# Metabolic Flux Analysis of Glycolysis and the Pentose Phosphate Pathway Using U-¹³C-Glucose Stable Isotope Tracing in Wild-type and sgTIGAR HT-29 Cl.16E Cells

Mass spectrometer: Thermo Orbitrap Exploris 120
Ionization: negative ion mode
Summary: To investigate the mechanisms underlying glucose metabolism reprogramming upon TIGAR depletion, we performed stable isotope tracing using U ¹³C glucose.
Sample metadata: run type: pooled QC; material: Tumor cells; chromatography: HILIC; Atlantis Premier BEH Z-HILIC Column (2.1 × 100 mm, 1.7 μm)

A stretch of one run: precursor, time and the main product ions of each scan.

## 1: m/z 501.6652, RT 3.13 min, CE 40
ion at 78.9592, 147; ion at 116.0721, 257; ion at 134.0477, 46; ion at 198.0758, 92; ion at 201.0714, 325; ion at 202.0788, 1000; ion at 203.0872, 839; ion at 255.1338, 62

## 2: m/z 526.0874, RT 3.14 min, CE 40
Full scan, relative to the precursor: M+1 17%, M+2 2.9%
ion at 59.0140, 45; ion at 78.9591, 77; ion at 116.0718, 137; ion at 198.0755, 95; ion at 201.0715, 260; ion at 202.0788, 1000; ion at 203.0867, 940

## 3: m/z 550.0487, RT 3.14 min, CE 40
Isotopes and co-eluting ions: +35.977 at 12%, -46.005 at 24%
ion at 59.0140, 67; ion at 141.0173, 88; ion at 201.0711, 253; ion at 202.0788, 1000; ion at 203.0865, 874; ion at 304.9414, 50

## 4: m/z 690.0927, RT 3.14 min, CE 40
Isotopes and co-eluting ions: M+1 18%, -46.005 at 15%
ion at 116.0722, 57; ion at 201.0719, 240; ion at 202.0788, 1000; ion at 203.0868, 760

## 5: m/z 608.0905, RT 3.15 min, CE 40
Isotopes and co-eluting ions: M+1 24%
ion at 116.0720, 87; ion at 198.0753, 51; ion at 201.0715, 272; ion at 202.0788, 1000; ion at 203.0867, 824

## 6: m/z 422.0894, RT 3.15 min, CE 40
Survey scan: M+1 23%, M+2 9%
ion at 116.0720, 95; ion at 201.0257, 60; ion at 201.0715, 268; ion at 202.0788, 1000; ion at 203.0868, 942; ion at 258.0844, 99

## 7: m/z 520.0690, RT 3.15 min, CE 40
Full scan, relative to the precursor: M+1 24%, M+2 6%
ion at 116.0714, 42; ion at 201.0718, 226; ion at 202.0788, 1000; ion at 203.0869, 834

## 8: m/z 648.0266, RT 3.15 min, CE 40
ion at 201.0705, 317; ion at 202.0788, 1000; ion at 203.0864, 836

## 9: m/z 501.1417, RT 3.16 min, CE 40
ion at 78.9593, 134; ion at 116.0721, 89; ion at 134.0478, 52; ion at 201.0709, 279; ion at 202.0788, 1000; ion at 203.0867, 729

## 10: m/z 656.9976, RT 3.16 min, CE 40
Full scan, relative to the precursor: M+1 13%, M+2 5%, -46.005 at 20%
ion at 201.0720, 252; ion at 202.0788, 1000; ion at 203.0869, 796; ion at 246.9834, 58; ion at 328.9853, 53

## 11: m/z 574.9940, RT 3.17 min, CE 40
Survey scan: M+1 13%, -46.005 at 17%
ion at 59.0140, 54; ion at 141.0174, 64; ion at 201.0715, 261; ion at 202.0788, 1000; ion at 203.0869, 794; ion at 328.9855, 66

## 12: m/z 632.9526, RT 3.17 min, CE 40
ion at 59.0141, 73; ion at 116.9724, 42; ion at 141.0169, 61; ion at 201.0719, 237; ion at 202.0788, 1000; ion at 202.1029, 50; ion at 203.0869, 807; ion at 304.9413, 55

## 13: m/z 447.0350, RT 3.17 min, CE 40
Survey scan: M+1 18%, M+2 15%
ion at 59.0139, 90; ion at 61.9885, 65; ion at 201.0265, 134; ion at 201.0716, 329; ion at 202.0788, 1000; ion at 203.0868, 833

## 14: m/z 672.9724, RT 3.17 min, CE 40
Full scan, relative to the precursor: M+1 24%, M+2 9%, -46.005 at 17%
ion at 61.9884, 41; ion at 201.0715, 282; ion at 202.0788, 1000; ion at 203.0873, 778; ion at 246.9815, 51

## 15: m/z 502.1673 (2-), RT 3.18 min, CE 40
ion at 78.9589, 334; ion at 134.0472, 111; ion at 201.0717, 279; ion at 202.0559, 69; ion at 202.0788, 1000; ion at 203.0869, 947

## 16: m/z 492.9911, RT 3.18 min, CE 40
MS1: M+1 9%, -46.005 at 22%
ion at 59.0141, 63; ion at 141.0181, 44; ion at 201.0712, 315; ion at 202.0788, 1000; ion at 203.0873, 844; ion at 246.9816, 62; ion at 328.9849, 47

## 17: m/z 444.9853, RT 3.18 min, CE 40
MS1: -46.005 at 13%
ion at 116.9731, 72; ion at 201.0717, 295; ion at 202.0788, 1000; ion at 203.0871, 842

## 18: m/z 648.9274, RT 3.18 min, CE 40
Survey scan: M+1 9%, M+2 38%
ion at 201.0714, 288; ion at 202.0788, 1000; ion at 202.9779, 42; ion at 203.0866, 851

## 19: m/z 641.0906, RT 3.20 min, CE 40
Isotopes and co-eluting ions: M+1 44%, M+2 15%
ion at 201.0716, 275; ion at 202.0788, 1000; ion at 203.0869, 807

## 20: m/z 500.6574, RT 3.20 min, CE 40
ion at 78.9592, 50; ion at 201.0718, 277; ion at 202.0788, 1000; ion at 203.0872, 804

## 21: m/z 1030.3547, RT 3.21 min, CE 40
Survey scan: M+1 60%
ion at 61.9886, 51; ion at 201.0718, 258; ion at 202.0788, 1000; ion at 203.0871, 962

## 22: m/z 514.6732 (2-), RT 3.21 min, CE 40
ion at 78.9591, 198; ion at 134.0474, 78; ion at 201.0715, 324; ion at 202.0788, 1000; ion at 203.0870, 833

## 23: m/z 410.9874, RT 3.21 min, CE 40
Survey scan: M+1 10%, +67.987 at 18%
ion at 201.0710, 267; ion at 202.0788, 1000; ion at 203.0867, 800

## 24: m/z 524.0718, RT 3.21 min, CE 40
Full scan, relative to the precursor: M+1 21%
ion at 59.0141, 47; ion at 114.0563, 75; ion at 196.0589, 65; ion at 201.0715, 258; ion at 202.0788, 1000; ion at 203.0870, 862

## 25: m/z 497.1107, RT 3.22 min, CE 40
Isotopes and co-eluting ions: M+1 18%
ion at 114.0563, 285; ion at 196.0591, 104; ion at 201.0717, 308; ion at 202.0788, 1000; ion at 203.0870, 822; ion at 251.1010, 89

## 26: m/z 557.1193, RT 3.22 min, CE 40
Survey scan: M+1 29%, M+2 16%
ion at 114.0563, 117; ion at 201.0717, 254; ion at 202.0788, 1000; ion at 203.0868, 870; ion at 256.0700, 71; ion at 311.1092, 83

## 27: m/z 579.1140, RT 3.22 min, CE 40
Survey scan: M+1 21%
ion at 114.0559, 169; ion at 196.0590, 60; ion at 201.0719, 282; ion at 202.0788, 1000; ion at 203.0868, 868

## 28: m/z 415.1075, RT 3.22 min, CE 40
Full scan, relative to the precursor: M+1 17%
ion at 114.0561, 332; ion at 196.0596, 68; ion at 201.0714, 335; ion at 202.0788, 1000; ion at 203.0868, 912; ion at 251.1020, 85

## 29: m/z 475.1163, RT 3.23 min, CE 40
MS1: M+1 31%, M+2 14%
ion at 114.0561, 132; ion at 201.0717, 321; ion at 202.0788, 1000; ion at 203.0871, 896; ion at 256.0687, 68; ion at 311.1098, 95

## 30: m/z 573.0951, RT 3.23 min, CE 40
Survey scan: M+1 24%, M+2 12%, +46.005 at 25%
ion at 114.0567, 62; ion at 201.0716, 312; ion at 202.0788, 1000; ion at 203.0871, 866

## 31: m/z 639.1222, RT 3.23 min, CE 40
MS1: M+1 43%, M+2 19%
ion at 114.0565, 50; ion at 201.0717, 312; ion at 202.0788, 1000; ion at 203.0870, 862

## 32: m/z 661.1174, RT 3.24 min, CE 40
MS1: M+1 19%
ion at 114.0560, 85; ion at 201.0713, 270; ion at 202.0788, 1000; ion at 203.0867, 762

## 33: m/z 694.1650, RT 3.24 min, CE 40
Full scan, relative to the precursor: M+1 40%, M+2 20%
ion at 114.0561, 101; ion at 201.0715, 271; ion at 202.0788, 1000; ion at 203.0872, 918; ion at 311.1105, 54

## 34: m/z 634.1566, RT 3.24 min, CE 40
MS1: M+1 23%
ion at 114.0563, 101; ion at 196.0595, 46; ion at 201.0716, 356; ion at 202.0788, 1000; ion at 203.0870, 926; ion at 251.1023, 47

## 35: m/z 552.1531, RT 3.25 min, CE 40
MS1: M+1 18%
ion at 114.0561, 147; ion at 201.0712, 257; ion at 202.0788, 1000; ion at 203.0868, 852

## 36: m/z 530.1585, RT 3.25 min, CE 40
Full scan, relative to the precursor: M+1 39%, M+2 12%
ion at 61.9884, 45; ion at 114.0562, 73; ion at 201.0718, 265; ion at 202.0788, 1000; ion at 203.0869, 901

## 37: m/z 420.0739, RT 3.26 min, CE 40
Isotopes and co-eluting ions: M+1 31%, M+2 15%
ion at 114.0561, 100; ion at 201.0268, 52; ion at 201.0714, 241; ion at 202.0788, 1000; ion at 202.1032, 41; ion at 203.0871, 796; ion at 256.0687, 122

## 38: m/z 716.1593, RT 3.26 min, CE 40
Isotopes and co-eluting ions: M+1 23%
ion at 114.0565, 81; ion at 201.0715, 300; ion at 202.0788, 1000; ion at 202.1029, 50; ion at 203.0871, 885

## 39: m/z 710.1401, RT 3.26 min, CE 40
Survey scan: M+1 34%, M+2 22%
ion at 114.0564, 43; ion at 201.0718, 309; ion at 202.0788, 1000; ion at 203.0868, 874

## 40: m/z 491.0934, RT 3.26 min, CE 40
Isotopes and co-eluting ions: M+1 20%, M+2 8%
ion at 114.0563, 77; ion at 201.0714, 323; ion at 202.0788, 1000; ion at 203.0868, 790; ion at 272.0468, 53

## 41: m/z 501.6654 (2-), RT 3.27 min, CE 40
ion at 78.9591, 183; ion at 134.0473, 55; ion at 201.0716, 288; ion at 202.0788, 1000; ion at 203.0867, 776; ion at 256.0688, 64

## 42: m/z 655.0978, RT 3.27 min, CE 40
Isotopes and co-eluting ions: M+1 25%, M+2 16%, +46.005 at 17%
ion at 114.0564, 50; ion at 201.0717, 253; ion at 202.0788, 1000; ion at 203.0868, 894

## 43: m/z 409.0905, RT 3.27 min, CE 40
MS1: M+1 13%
ion at 114.0564, 70; ion at 201.0712, 311; ion at 202.0788, 1000; ion at 203.0871, 832; ion at 327.0873, 70

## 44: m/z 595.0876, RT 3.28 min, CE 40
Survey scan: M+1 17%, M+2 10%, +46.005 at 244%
ion at 114.0562, 106; ion at 201.0712, 246; ion at 202.0788, 1000; ion at 203.0503, 45; ion at 203.0870, 789

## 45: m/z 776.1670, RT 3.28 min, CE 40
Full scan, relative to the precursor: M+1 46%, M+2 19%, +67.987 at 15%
ion at 114.0561, 84; ion at 201.0724, 253; ion at 202.0788, 1000; ion at 203.0865, 898

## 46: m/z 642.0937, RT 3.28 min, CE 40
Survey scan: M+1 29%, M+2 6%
ion at 61.9886, 66; ion at 201.0719, 262; ion at 202.0788, 1000; ion at 203.0870, 850

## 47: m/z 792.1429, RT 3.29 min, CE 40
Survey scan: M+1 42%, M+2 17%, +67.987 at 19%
ion at 114.0565, 58; ion at 201.0712, 318; ion at 202.0788, 1000; ion at 203.0866, 833

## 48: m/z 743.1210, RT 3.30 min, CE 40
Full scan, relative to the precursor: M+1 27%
ion at 114.0558, 72; ion at 201.0721, 255; ion at 202.0788, 1000; ion at 203.0871, 852

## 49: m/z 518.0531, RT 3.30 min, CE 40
ion at 114.0565, 65; ion at 201.0255, 55; ion at 201.0718, 277; ion at 202.0788, 1000; ion at 203.0868, 875; ion at 272.0439, 71

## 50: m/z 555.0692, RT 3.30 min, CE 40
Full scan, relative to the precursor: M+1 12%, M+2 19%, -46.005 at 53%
ion at 201.0720, 275; ion at 202.0788, 1000; ion at 203.0870, 803

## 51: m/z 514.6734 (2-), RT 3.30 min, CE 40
ion at 78.9592, 303; ion at 134.0478, 94; ion at 201.0722, 277; ion at 202.0788, 1000; ion at 203.0868, 864

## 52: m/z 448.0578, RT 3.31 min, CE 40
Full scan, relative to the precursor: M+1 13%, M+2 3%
ion at 106.0426, 64; ion at 107.0502, 90; ion at 201.0714, 275; ion at 202.0492, 662; ion at 202.0788, 1000; ion at 203.0866, 861; ion at 220.0594, 55; ion at 284.0516, 425

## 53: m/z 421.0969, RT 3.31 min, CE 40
ion at 106.0425, 189; ion at 107.0503, 181; ion at 201.0716, 265; ion at 202.0492, 638; ion at 202.0788, 1000; ion at 203.0866, 744; ion at 218.0227, 187; ion at 339.0927, 77

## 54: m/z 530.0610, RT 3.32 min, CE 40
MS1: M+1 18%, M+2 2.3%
ion at 201.0713, 224; ion at 202.0495, 222; ion at 202.0788, 1000; ion at 203.0864, 839; ion at 284.0498, 130; ion at 366.0542, 42

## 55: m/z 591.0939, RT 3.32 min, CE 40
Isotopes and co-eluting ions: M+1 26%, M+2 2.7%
ion at 107.0503, 49; ion at 201.0720, 233; ion at 202.0498, 139; ion at 202.0788, 1000; ion at 203.0872, 827; ion at 427.0870, 411

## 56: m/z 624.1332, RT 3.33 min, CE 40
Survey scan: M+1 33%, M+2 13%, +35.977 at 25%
ion at 72.0093, 47; ion at 106.0428, 59; ion at 107.0500, 172; ion at 201.0712, 310; ion at 202.0492, 494; ion at 202.0788, 1000; ion at 203.0870, 854; ion at 218.0233, 66; ion at 220.0573, 41; ion at 405.1054, 107; ion at 421.0776, 125; ion at 443.0589, 519; ion at 572.2371, 43

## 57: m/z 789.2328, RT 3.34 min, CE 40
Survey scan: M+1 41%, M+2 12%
ion at 106.0425, 74; ion at 107.0503, 100; ion at 163.0407, 45; ion at 180.0667, 225; ion at 201.0712, 277; ion at 202.0491, 507; ion at 202.0788, 1000; ion at 203.0867, 785; ion at 383.1212, 98; ion at 405.1044, 202; ion at 423.1033, 75; ion at 427.0862, 841; ion at 608.1475, 238

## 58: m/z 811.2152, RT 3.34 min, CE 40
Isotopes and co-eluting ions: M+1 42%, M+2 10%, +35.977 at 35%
ion at 106.0425, 42; ion at 107.0496, 116; ion at 201.0722, 180; ion at 202.0490, 620; ion at 202.0788, 697; ion at 203.0864, 602; ion at 405.1042, 100; ion at 427.0864, 1000; ion at 608.1524, 142; ion at 630.1391, 275

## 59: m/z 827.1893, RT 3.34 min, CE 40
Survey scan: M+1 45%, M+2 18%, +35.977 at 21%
ion at 107.0506, 102; ion at 201.0712, 258; ion at 202.0491, 579; ion at 202.0788, 1000; ion at 203.0506, 45; ion at 203.0867, 833; ion at 405.1050, 69; ion at 421.0755, 87; ion at 427.0864, 355; ion at 443.0599, 466; ion at 608.1464, 52; ion at 624.1199, 89; ion at 646.1138, 128

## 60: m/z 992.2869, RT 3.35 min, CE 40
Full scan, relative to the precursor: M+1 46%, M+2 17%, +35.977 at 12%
ion at 163.0385, 40; ion at 180.0670, 69; ion at 201.0713, 323; ion at 202.0491, 369; ion at 202.0788, 1000; ion at 203.0868, 881; ion at 405.1076, 47; ion at 423.1009, 44; ion at 427.0864, 455; ion at 608.1453, 182; ion at 630.1396, 364

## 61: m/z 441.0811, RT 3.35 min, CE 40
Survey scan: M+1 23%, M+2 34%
ion at 93.0348, 40; ion at 163.0407, 102; ion at 180.0669, 563; ion at 201.0716, 302; ion at 202.0505, 161; ion at 202.0788, 1000; ion at 203.0871, 761; ion at 238.0257, 645; ion at 260.0075, 82; ion at 405.1056, 53; ion at 441.0755, 43

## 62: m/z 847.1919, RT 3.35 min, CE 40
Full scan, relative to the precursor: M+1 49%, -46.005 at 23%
ion at 107.0500, 49; ion at 180.0664, 56; ion at 201.0716, 270; ion at 202.0492, 238; ion at 202.0788, 1000; ion at 203.0864, 844; ion at 405.1061, 52; ion at 427.0857, 241; ion at 485.0444, 183; ion at 608.1484, 55

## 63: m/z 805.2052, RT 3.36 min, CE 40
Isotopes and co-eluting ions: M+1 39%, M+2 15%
ion at 180.0658, 50; ion at 201.0707, 284; ion at 202.0506, 93; ion at 202.0788, 1000; ion at 203.0867, 860; ion at 405.1072, 51; ion at 421.0733, 99; ion at 443.0601, 141; ion at 624.1212, 166

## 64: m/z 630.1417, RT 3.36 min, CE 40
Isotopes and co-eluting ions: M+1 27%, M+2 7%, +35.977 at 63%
ion at 106.0424, 60; ion at 107.0503, 92; ion at 201.0714, 304; ion at 202.0495, 373; ion at 202.0788, 1000; ion at 203.0864, 832; ion at 427.0857, 960

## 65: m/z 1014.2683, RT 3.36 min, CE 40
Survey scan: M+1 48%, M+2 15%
ion at 201.0716, 307; ion at 202.0493, 260; ion at 202.0788, 1000; ion at 203.0871, 855; ion at 427.0855, 245; ion at 630.1282, 54; ion at 652.1234, 341; ion at 833.1945, 41

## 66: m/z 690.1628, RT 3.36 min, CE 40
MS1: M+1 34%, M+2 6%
ion at 201.0718, 293; ion at 202.0498, 152; ion at 202.0788, 1000; ion at 203.0874, 873; ion at 427.0862, 382; ion at 608.1388, 78; ion at 630.1367, 73

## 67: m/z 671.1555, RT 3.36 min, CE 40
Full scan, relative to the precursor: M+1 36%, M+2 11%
ion at 61.9885, 220; ion at 201.0718, 285; ion at 202.0511, 87; ion at 202.0788, 1000; ion at 203.0868, 798; ion at 265.0451, 117; ion at 405.1019, 55

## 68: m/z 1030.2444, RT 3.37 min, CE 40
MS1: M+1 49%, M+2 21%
ion at 201.0715, 277; ion at 202.0500, 98; ion at 202.0788, 1000; ion at 203.0868, 816; ion at 427.0869, 83; ion at 668.0970, 101

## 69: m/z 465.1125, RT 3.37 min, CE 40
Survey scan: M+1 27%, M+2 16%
ion at 107.0502, 80; ion at 185.0051, 54; ion at 201.0716, 297; ion at 202.0500, 131; ion at 202.0788, 1000; ion at 202.1030, 55; ion at 203.0869, 754; ion at 405.1023, 48; ion at 423.1020, 69; ion at 465.1142, 111

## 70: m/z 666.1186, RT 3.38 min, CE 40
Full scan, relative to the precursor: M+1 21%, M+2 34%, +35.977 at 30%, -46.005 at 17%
ion at 107.0504, 61; ion at 201.0717, 300; ion at 202.0499, 186; ion at 202.0788, 1000; ion at 203.0868, 941; ion at 405.1039, 55; ion at 427.0873, 225; ion at 485.0433, 111; ion at 606.9307, 48

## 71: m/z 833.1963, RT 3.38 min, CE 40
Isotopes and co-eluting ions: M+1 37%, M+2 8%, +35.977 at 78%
ion at 201.0718, 293; ion at 202.0506, 137; ion at 202.0788, 1000; ion at 203.0867, 758; ion at 427.0853, 130; ion at 630.1291, 48; ion at 652.1238, 114

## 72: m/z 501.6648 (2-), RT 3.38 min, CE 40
ion at 78.9591, 279; ion at 134.0475, 117; ion at 201.0709, 280; ion at 202.0532, 56; ion at 202.0788, 1000; ion at 203.0869, 909

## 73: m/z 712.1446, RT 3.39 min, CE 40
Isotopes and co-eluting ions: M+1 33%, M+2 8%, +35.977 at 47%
ion at 201.0714, 262; ion at 202.0501, 76; ion at 202.0788, 1000; ion at 203.0874, 673; ion at 427.0858, 52; ion at 630.1325, 54; ion at 652.1241, 60

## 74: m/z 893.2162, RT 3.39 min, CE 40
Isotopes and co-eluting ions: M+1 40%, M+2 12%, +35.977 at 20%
ion at 61.9883, 51; ion at 201.0723, 278; ion at 202.0522, 67; ion at 202.0788, 1000; ion at 202.1027, 49; ion at 203.0868, 959; ion at 427.0843, 49

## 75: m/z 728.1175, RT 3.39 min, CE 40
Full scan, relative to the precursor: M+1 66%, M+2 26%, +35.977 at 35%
ion at 201.0714, 270; ion at 202.0516, 61; ion at 202.0788, 1000; ion at 203.0872, 842; ion at 427.0847, 57

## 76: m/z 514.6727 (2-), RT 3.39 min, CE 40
ion at 78.9593, 243; ion at 134.0477, 73; ion at 201.0713, 354; ion at 202.0788, 1000; ion at 203.0871, 889

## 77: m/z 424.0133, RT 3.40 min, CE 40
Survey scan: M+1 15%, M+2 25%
ion at 201.0717, 255; ion at 202.0495, 294; ion at 202.0788, 1000; ion at 203.0866, 795; ion at 260.0077, 168

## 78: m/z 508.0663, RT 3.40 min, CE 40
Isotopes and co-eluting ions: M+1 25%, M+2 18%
ion at 201.0716, 315; ion at 202.0503, 100; ion at 202.0788, 1000; ion at 203.0869, 829; ion at 262.0554, 41; ion at 344.0122, 48; ion at 344.0577, 146

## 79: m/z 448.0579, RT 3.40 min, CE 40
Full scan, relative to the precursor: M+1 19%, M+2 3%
ion at 201.0709, 249; ion at 202.0494, 272; ion at 202.0788, 1000; ion at 203.0866, 843; ion at 284.0522, 137

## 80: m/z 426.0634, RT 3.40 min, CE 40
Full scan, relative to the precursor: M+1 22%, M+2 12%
ion at 201.0711, 264; ion at 202.0507, 111; ion at 202.0788, 1000; ion at 203.0871, 785; ion at 262.0037, 56; ion at 344.0617, 85

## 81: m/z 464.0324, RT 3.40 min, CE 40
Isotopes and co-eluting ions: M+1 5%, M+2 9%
ion at 201.0720, 256; ion at 202.0526, 78; ion at 202.0788, 1000; ion at 203.0871, 898

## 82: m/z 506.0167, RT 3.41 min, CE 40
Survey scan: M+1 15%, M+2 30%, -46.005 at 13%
ion at 201.0719, 317; ion at 202.0518, 69; ion at 202.0788, 1000; ion at 203.0869, 746

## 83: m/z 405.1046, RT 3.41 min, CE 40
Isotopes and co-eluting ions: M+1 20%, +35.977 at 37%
ion at 201.0721, 344; ion at 202.0525, 56; ion at 202.0788, 1000; ion at 203.0868, 900

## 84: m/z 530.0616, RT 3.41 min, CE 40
ion at 92.9281, 81; ion at 94.9252, 49; ion at 201.0712, 293; ion at 202.0788, 1000; ion at 203.0869, 766

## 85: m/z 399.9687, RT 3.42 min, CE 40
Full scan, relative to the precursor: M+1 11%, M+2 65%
ion at 201.0714, 348; ion at 202.0788, 1000; ion at 203.0870, 922

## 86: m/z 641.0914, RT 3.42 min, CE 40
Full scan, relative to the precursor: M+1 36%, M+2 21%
ion at 201.0713, 279; ion at 202.0788, 1000; ion at 203.0868, 827

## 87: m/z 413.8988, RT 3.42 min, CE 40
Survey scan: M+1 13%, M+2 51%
ion at 92.9281, 104; ion at 94.9253, 114; ion at 201.0725, 289; ion at 202.0788, 1000; ion at 203.0871, 818

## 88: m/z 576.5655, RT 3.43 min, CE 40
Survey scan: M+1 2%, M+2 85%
ion at 92.9281, 251; ion at 94.9251, 141; ion at 201.0716, 253; ion at 202.0788, 1000; ion at 203.0867, 833; ion at 268.8013, 98

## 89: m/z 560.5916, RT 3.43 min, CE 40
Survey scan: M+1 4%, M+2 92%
ion at 92.9279, 198; ion at 94.9252, 137; ion at 150.8874, 53; ion at 201.0720, 287; ion at 202.0788, 1000; ion at 202.1032, 62; ion at 203.0869, 832; ion at 268.8008, 106

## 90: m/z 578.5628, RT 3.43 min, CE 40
ion at 92.9280, 142; ion at 94.9252, 203; ion at 152.8841, 64; ion at 201.0719, 223; ion at 202.0788, 1000; ion at 203.0870, 761; ion at 268.8023, 51; ion at 270.7990, 66

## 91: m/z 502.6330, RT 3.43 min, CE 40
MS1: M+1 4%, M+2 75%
ion at 78.9593, 85; ion at 92.9281, 385; ion at 94.9251, 243; ion at 150.8876, 68; ion at 152.8847, 71; ion at 201.0714, 271; ion at 202.0559, 69; ion at 202.0788, 1000; ion at 203.0869, 983; ion at 268.8008, 160; ion at 270.7977, 79
